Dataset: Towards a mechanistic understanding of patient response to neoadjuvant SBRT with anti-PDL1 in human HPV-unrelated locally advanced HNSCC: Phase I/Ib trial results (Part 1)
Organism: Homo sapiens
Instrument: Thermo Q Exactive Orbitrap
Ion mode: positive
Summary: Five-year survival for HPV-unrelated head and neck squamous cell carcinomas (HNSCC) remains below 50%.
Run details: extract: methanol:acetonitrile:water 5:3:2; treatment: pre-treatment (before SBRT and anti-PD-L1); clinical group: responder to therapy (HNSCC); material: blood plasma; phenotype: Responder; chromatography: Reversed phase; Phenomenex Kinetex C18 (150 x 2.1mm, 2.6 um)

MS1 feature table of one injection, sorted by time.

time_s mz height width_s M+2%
157 154.134 9.9e3 4 -
157 73.049 9.9e3 23 -
157 391.284 9.3e3 10 -
157 156.102 9.0e3 21 -
157 152.045 7.8e3 8 -
157 380.337 1.4e4 3 -
158 179.129 8.2e3 3 -
158 124.076 6.6e3 2 -
159 84.045 2.1e5 5 -
159 127.039 1.1e5 26 16
159 129.055 2.9e4 16 -
159 152.071 1.6e4 26 -
159 194.092 1.3e4 2 -
159 109.102 1.1e4 20 -
159 158.056 9.8e3 13 -
159 145.097 9.4e3 12 -
159 192.101 9.3e3 9 -
159 595.136 8.7e3 2 -
159 336.310 8.3e3 3 -
159 126.074 1.1e4 26 -
159 356.070 1.0e4 6 -
159 269.211 1.0e4 6 -
159 429.088 9.9e3 5 -
159 766.535 8.7e3 3 -
159 168.113 8.6e3 5 -
160 108.081 2.6e4 2 -
160 132.003 1.3e4 7 -
160 750.542 1.1e4 4 -
160 226.216 7.9e3 3 -
160 829.554 1.5e4 14 -
160 702.561 1.2e4 7 -
160 497.343 1.2e4 17 -
160 138.906 1.2e4 15 -
160 630.193 9.7e3 5 -
160 744.551 9.6e3 4 -
160 219.107 8.8e3 9 -
160 248.059 7.2e3 3 -
161 770.565 2.7e4 14 -
161 795.571 2.0e4 4 -
161 352.321 1.5e4 3 -
161 754.535 1.5e4 9 -
161 158.964 1.1e4 30 -
161 213.142 1.1e4 2 -
161 680.479 1.1e4 3 -
161 180.124 9.2e3 3 -
161 102.068 8.4e3 3 -
161 129.102 7.0e3 2 -
161 147.056 7.0e3 4 -
161 257.114 8.2e3 8 -
161 216.923 7.1e3 3 -
161 123.069 6.5e3 6 -
162 180.113 7.7e3 3 -
162 83.040 2.7e4 6 -
162 101.048 9.2e3 6 -
162 116.053 9.1e3 7 -
162 182.081 8.1e3 3 -
163 139.158 5.8e3 2 -
163 82.053 5.8e4 28 -
163 113.060 5.3e4 10 -
163 169.108 1.2e4 32 -
163 160.080 9.4e3 30 -
163 106.040 9.4e3 3 -
163 140.127 8.8e3 4 -
163 160.097 8.3e3 7 -
163 161.078 8.2e3 4 -
163 111.044 7.6e3 9 -
163 155.107 7.3e3 2 -
164 224.067 1.2e4 18 -
164 554.175 7.5e4 3 27
164 526.431 1.8e4 6 -
164 538.149 8.5e3 3 -
164 248.059 8.2e3 3 -
165 146.117 5.5e4 3 -
165 122.097 4.7e4 6 -
165 338.341 4.6e4 5 -
165 311.305 3.9e4 2 -
165 828.551 3.1e4 3 -
165 438.379 2.8e4 4 -
165 394.352 2.4e4 3 -
165 281.247 1.8e4 2 -
165 482.405 1.8e4 5 -
165 742.535 1.6e4 31 -
165 704.577 1.3e4 10 -
165 866.540 1.0e4 8 -
165 750.590 9.7e3 6 -
165 120.081 9.1e3 5 -
165 802.534 8.5e3 6 -
165 730.536 8.4e3 4 -
165 706.537 8.1e3 5 -
165 194.092 1.1e4 4 -
165 299.079 8.0e3 3 -
165 227.154 1.2e4 7 -
166 521.343 3.0e4 6 -
166 94.066 3.0e4 5 -
166 88.113 2.8e4 5 -
166 830.565 2.2e4 6 -
166 112.896 2.2e4 3 -
166 350.326 1.3e4 4 -
166 736.575 1.2e4 8 -
166 138.906 1.1e4 8 -
